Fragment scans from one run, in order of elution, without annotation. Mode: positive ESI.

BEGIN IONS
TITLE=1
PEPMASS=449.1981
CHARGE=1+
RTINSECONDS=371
154.9422 54
172.9524 76
190.9632 31
210.9686 37
228.9795 46
273.8672 5
305.3450 5
393.1718 7
427.0123 6
431.1870 7
449.1985 100
END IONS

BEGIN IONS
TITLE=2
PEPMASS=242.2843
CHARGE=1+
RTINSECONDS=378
57.0704 46
71.0859 37
85.1013 25
142.1410 1
231.8995 1
242.2845 100
END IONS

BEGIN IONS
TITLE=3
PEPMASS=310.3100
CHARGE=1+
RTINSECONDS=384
55.0548 2
56.0500 5
57.0704 3
67.0547 4
69.0702 4
71.0859 3
79.0543 3
81.0702 5
83.0857 5
85.1198 2
95.0857 4
97.1009 3
280.3013 14
292.3000 11
310.3104 100
END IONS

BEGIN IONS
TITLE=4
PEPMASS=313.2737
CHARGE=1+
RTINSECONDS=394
57.0339 8
57.0705 47
65.0940 5
69.0703 5
71.0859 29
81.0702 7
85.1015 12
95.0855 13
109.1013 7
134.9621 7
145.0232 6
313.2736 100
END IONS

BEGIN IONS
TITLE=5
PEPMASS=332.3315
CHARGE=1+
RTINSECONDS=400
58.0657 24
91.0543 65
240.2690 27
332.3313 100
END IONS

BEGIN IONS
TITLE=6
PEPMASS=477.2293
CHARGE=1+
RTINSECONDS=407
76.0880 5
79.8690 5
85.0285 6
136.9310 7
154.9417 38
172.9524 100
190.9634 14
201.1584 6
210.9679 50
212.0719 6
228.9787 39
246.9885 6
255.9121 7
277.0410 6
334.1741 7
428.7183 7
459.2173 11
477.2297 98
END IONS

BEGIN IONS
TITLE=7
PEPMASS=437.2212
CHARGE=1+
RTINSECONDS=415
113.0001 2
169.0266 6
317.1793 100
318.1826 13
335.1893 20
391.2165 7
END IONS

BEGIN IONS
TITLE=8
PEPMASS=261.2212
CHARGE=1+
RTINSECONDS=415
67.0547 21
79.0544 27
81.0702 33
84.9600 9
91.0545 11
93.0701 49
95.0857 29
105.0699 19
107.0856 38
109.1016 19
119.0859 11
121.1013 46
131.0858 10
133.1013 15
135.1170 41
145.1012 17
149.1325 26
159.1170 10
161.1328 13
163.1483 14
243.2112 25
261.2213 100
END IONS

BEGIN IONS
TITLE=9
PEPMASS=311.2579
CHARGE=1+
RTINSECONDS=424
55.0548 34
57.0340 29
57.0704 30
67.0547 39
69.0703 68
71.0858 10
79.0545 7
81.0703 46
83.0858 53
93.0700 21
95.0857 47
97.1013 40
107.0857 18
109.1015 19
111.0804 5
111.1171 10
121.1013 29
125.0962 5
135.1169 28
237.2228 6
256.0017 5
311.2575 100
END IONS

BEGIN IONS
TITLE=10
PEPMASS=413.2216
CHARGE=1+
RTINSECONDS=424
293.1786 29
294.1821 2
311.1892 100
312.1922 11
329.2005 11
367.2150 14
END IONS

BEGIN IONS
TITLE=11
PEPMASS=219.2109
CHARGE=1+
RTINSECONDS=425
55.0548 3
57.0704 5
67.0546 20
69.0704 10
79.0546 23
81.0701 36
83.0858 8
93.0699 28
95.0857 25
107.0856 27
109.1013 12
121.1012 100
123.1169 11
135.1169 59
137.1326 13
149.1325 21
163.1483 7
219.2112 83
END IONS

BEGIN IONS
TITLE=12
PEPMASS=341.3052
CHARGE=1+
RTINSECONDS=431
52.9715 10
57.0703 15
67.0547 11
71.0860 22
81.0701 13
85.1012 13
212.0316 12
275.7717 14
341.3066 100
END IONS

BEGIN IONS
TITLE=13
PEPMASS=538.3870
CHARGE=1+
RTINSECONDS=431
60.0813 5
86.0966 22
104.1072 99
184.0735 100
538.3889 9
END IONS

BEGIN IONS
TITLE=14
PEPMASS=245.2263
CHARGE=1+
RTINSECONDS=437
67.0547 17
69.0702 11
79.0545 13
81.0701 24
91.0543 17
93.0700 21
95.0856 28
105.0698 13
107.0856 18
109.1012 12
119.0855 17
121.1013 30
123.1169 8
133.1013 34
135.1169 15
147.1170 23
149.1325 15
161.1327 38
163.1483 18
175.1482 30
189.1639 10
245.2265 100
END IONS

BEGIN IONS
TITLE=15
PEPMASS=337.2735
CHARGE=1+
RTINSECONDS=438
55.0548 21
57.0340 22
67.0546 53
69.0702 42
79.0544 13
81.0701 79
83.0857 31
91.0543 9
93.0700 19
95.0856 72
97.1012 20
105.0699 9
107.0856 14
109.1013 38
119.0857 9
121.1012 15
123.1169 18
133.1013 12
135.1169 10
147.1169 9
263.2369 12
337.2738 100
END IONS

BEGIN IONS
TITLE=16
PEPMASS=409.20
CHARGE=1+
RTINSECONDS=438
146.9741 2
237.0576 4
255.0661 3
283.1145 3
329.1205 2
331.1354 9
333.1512 23
334.1591 3
335.1670 100
336.1700 10
351.1615 3
353.1780 3
409.2026 5
END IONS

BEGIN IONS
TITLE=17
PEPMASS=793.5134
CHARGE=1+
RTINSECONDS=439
319.1947 91
320.1964 9
337.2052 100
338.2088 8
355.2173 3
393.2314 37
439.2372 6
END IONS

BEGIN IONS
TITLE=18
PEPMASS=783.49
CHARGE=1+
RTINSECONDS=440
319.1944 100
319.2322 3
320.1984 8
337.2050 94
338.2097 7
393.2319 36
394.2347 3
429.2077 9
END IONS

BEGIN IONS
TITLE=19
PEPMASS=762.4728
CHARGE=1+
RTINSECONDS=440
184.0733 8
256.0763 4
333.1488 6
334.1587 24
335.1668 100
336.1707 11
337.2722 10
378.1879 6
END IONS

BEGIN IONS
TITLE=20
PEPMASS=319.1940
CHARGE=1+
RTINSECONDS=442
56.9653 12
67.0584 2
319.1943 100
END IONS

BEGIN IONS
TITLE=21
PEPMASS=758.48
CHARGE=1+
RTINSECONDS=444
63.9109 4
159.0410 5
173.9408 5
238.9407 6
245.0700 5
257.2762 6
330.1645 23
331.1722 100
332.1742 10
374.1971 7
404.2026 33
534.0074 6
749.8383 7
END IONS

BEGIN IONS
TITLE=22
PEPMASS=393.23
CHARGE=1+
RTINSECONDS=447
56.9653 4
98.9844 3
149.0121 4
155.0109 14
310.3246 4
319.1945 100
320.1975 5
337.2049 95
338.2096 8
END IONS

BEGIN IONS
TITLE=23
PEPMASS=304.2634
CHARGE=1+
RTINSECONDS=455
57.0704 28
64.9728 3
65.9803 2
71.0859 13
80.0497 4
85.0032 3
85.1013 4
90.9767 3
136.0760 100
304.2638 15
END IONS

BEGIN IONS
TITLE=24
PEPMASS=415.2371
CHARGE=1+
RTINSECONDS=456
63.9283 2
81.9996 2
92.0186 3
149.0121 4
178.8442 2
295.1944 15
313.2046 100
314.2071 4
324.2313 3
331.2156 44
369.2325 6
415.2407 4
END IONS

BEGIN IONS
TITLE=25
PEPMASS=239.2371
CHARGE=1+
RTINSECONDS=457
55.0548 20
57.0704 69
67.0547 45
69.0702 24
71.0858 54
81.0702 62
83.0858 40
85.1013 24
89.0597 11
95.0857 100
97.1012 12
109.1013 36
123.1166 9
210.9226 9
END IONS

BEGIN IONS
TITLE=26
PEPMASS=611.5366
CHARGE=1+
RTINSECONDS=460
70.0655 37
89.0598 4
110.1021 3
115.0868 100
116.0708 14
135.8799 2
173.9494 3
257.9554 3
309.0989 2
333.2917 3
351.3029 20
352.2850 6
369.3121 10
611.5399 5
END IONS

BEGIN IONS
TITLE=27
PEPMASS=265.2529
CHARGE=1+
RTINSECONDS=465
55.0548 17
57.0704 14
67.0546 27
69.0703 51
81.0702 42
83.0858 43
93.0700 16
95.0856 56
97.0649 7
97.1014 32
107.0858 10
109.1015 26
111.0806 7
111.1171 15
121.1014 46
123.1171 11
135.1171 36
137.1324 7
149.1330 17
165.1641 8
247.2423 21
265.2527 100
END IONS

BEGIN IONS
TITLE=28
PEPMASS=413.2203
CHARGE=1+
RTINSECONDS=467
131.0003 28
143.0000 22
157.0161 35
166.9854 32
171.0310 21
181.0530 42
185.0110 17
185.0475 20
189.0061 45
195.0684 21
203.0213 26
205.0009 21
217.0379 20
231.0166 57
241.0372 19
245.0320 100
259.0482 72
273.0629 26
336.1714 20
338.1858 47
356.1987 35
413.2220 72
END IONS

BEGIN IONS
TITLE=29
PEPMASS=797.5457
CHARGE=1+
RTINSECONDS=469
184.0730 3
277.9719 2
321.2103 55
322.2121 4
339.2216 100
340.2245 11
357.2318 5
395.2476 31
441.2542 17
571.5848 2
END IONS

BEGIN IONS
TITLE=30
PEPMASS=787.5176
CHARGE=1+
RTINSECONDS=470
75.9572 4
84.9624 4
86.0968 9
121.9247 6
149.0121 5
184.0736 98
321.2089 60
339.2219 100
340.2226 8
350.3540 6
395.2490 33
431.2260 7
467.2744 5
496.7160 6
579.5771 5
END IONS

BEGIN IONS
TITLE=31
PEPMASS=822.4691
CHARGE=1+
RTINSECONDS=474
62.9822 9
88.9976 30
116.9928 2
165.9308 3
327.2273 100
328.2316 11
430.1767 21
448.1889 2
459.1809 2
822.4688 12
END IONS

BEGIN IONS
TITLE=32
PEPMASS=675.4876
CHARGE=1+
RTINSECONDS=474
141.8607 4
144.1689 4
186.8116 4
227.2572 5
319.1947 88
320.1965 6
321.2098 46
334.1569 4
337.2048 100
338.2093 5
339.2213 80
339.2587 5
395.2478 16
404.1584 4
472.7108 4
END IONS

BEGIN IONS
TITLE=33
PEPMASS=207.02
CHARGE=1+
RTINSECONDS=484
115.9643 100
116.9720 7
124.0864 3
133.9749 38
156.9909 3
165.1140 5
165.9913 5
184.0022 10
END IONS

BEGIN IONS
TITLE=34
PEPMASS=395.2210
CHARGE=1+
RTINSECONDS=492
116.9722 38
116.9845 18
131.0001 20
145.0161 24
157.0160 15
158.9952 33
170.9954 17
173.0108 71
174.9904 87
177.0060 49
181.0522 14
185.0112 23
187.0267 23
189.0059 97
191.0219 16
195.0679 16
199.0270 19
203.0213 36
209.0843 16
313.1661 30
331.1780 100
349.1896 58
END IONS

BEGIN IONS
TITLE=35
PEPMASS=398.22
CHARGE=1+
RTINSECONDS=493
118.9674 45
118.9802 30
132.9958 13
147.0117 26
160.9905 35
172.9914 10
175.0060 62
176.9857 100
178.9859 12
179.0014 65
184.0738 35
187.0060 14
189.0220 13
191.0010 90
193.0167 32
205.0172 30
211.0795 11
264.2690 12
315.1634 40
333.1738 100
334.1764 33
351.1849 45
END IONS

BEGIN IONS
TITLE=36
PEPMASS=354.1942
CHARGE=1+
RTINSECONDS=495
116.9721 43
116.9844 35
131.0001 39
143.0002 27
145.0160 33
157.0163 19
158.9952 38
167.0368 17
170.9953 20
173.0112 67
174.9902 97
177.0057 52
181.0526 15
185.0111 16
187.0262 18
189.0058 100
191.0216 23
195.0687 10
199.0263 10
203.0212 34
209.0836 10
331.1792 29
END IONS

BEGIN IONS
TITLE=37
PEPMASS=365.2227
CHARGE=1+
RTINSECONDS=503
57.0705 2
60.0448 3
71.0859 3
126.0546 4
138.0555 12
144.0656 15
146.9408 3
186.0766 11
204.0878 7
235.0881 3
238.0746 4
251.0816 100
252.0891 35
253.0972 54
265.0975 28
266.1020 5
347.1678 6
350.1987 25
365.2224 75
END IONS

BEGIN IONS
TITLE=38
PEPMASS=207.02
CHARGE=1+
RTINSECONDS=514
113.9639 3
115.9642 100
116.9719 5
124.0871 2
133.9748 36
148.0872 3
156.9906 3
165.1138 5
165.9907 6
166.0978 3
184.0015 11
END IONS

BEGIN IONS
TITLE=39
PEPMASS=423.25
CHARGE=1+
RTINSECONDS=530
116.9718 33
145.0161 36
155.0363 9
157.0159 11
158.9955 35
167.0370 12
170.9955 14
173.0109 57
174.9905 70
177.0057 56
181.0517 9
185.0113 31
187.0264 34
189.0057 100
191.0211 12
195.0687 31
199.0260 12
203.0216 29
223.0999 10
341.1985 50
359.2094 91
377.2208 33
END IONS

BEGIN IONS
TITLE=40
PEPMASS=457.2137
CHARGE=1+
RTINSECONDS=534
142.0654 4
170.0716 4
196.0873 3
219.0917 3
246.1028 100
247.1091 16
441.1842 4
442.1879 3
457.2143 14
END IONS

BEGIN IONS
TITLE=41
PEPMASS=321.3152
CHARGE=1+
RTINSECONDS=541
55.0548 31
57.0704 24
67.0547 28
69.0703 84
71.0860 11
81.0702 67
83.0857 72
93.0702 9
95.0857 78
97.1012 74
109.1011 46
111.1171 38
121.1014 22
123.1171 27
125.1326 9
135.1173 23
137.1335 7
149.1331 12
163.1480 7
184.8894 23
303.3048 36
321.3144 100
END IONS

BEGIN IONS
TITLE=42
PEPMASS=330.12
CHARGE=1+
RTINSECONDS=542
72.9374 20
90.9479 9
140.9638 4
152.9638 8
158.9744 3
166.9792 51
168.9581 12
170.9745 7
182.9744 13
184.9902 4
194.9742 100
195.9765 4
198.9691 13
200.9846 15
212.9849 38
217.9901 37
241.0693 6
287.0738 14
307.0984 12
END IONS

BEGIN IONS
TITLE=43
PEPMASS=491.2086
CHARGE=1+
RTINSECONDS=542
106.8845 5
149.0249 8
204.9588 7
222.9694 16
238.9632 5
248.9508 16
266.9587 100
284.9700 6
339.7535 5
END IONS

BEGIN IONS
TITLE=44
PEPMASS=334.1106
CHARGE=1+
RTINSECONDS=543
154.0096 3
170.9759 3
180.9599 3
196.9746 14
197.9778 5
198.9699 100
199.9751 3
209.8725 3
215.9881 5
216.9807 40
219.9918 10
220.9950 14
221.9862 78
222.9893 5
238.0008 3
239.9966 30
247.8562 3
END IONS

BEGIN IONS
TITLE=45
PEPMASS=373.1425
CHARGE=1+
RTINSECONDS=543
168.9797 2
196.9747 55
211.9889 2
214.9854 31
217.9913 3
219.9908 100
220.9961 2
238.0017 33
332.1155 10
350.1257 2
END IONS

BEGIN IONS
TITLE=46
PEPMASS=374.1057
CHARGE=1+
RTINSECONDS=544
65.0830 4
194.9742 6
196.9745 68
197.9771 6
198.9704 27
214.9854 46
219.9907 100
220.9947 26
221.9866 28
238.0011 47
239.9982 6
END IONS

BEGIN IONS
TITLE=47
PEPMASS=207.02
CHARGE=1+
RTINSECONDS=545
113.9640 3
115.9643 100
116.9723 6
133.9749 37
156.9909 3
165.1139 4
165.9914 6
184.0019 11
END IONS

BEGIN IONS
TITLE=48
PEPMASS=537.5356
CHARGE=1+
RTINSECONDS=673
78.9814 5
220.2060 6
245.3009 7
281.2959 28
282.2783 100
299.3055 11
301.3611 7
359.3616 6
530.4572 8
END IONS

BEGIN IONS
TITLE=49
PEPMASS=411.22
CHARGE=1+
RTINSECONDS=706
64.9741 4
80.9481 100
90.9769 58
158.9643 11
206.8940 6
216.9232 55
226.9539 7
252.0457 4
332.2342 4
END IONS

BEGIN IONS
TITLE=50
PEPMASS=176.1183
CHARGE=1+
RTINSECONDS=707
94.0652 2
95.0606 2
108.0807 1
109.0762 1
118.0652 1
133.0764 2
134.0714 4
134.0966 1
135.0551 1
135.0665 2
135.0916 6
136.0869 5
136.0993 3
137.0948 1
148.0869 4
149.1073 2
158.0712 3
159.0659 3
159.0916 3
160.0871 1
161.0949 3
176.1184 100
END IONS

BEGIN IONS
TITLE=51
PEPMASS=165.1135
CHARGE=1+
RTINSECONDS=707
59.0609 5
66.0342 4
67.0294 2
83.0605 78
107.0604 20
113.9638 3
115.9641 11
116.9720 4
123.0917 8
124.0870 43
125.0712 5
125.0822 25
133.9747 3
147.0918 6
148.0869 79
149.0708 2
149.0822 6
165.1137 100
END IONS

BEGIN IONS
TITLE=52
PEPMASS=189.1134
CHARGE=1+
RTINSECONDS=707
66.0341 1
107.0606 11
108.0558 4
120.0807 1
121.0764 1
122.0714 1
131.0607 1
132.0553 2
146.0852 1
147.0920 5
148.0869 24
148.1121 1
149.0707 4
149.0822 7
149.1073 2
161.1072 2
162.1021 3
171.0918 2
172.0869 16
173.0821 4
173.1069 1
189.1136 100
END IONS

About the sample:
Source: Mus musculus
MS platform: Q Exactive
This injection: extract: methanol-water (1:1); material: esophagus; method: reverse phase C18, positive ESI, Q Exactive
Data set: ABX 3D Mouse Plates 1-16
Tags: 3DMouse
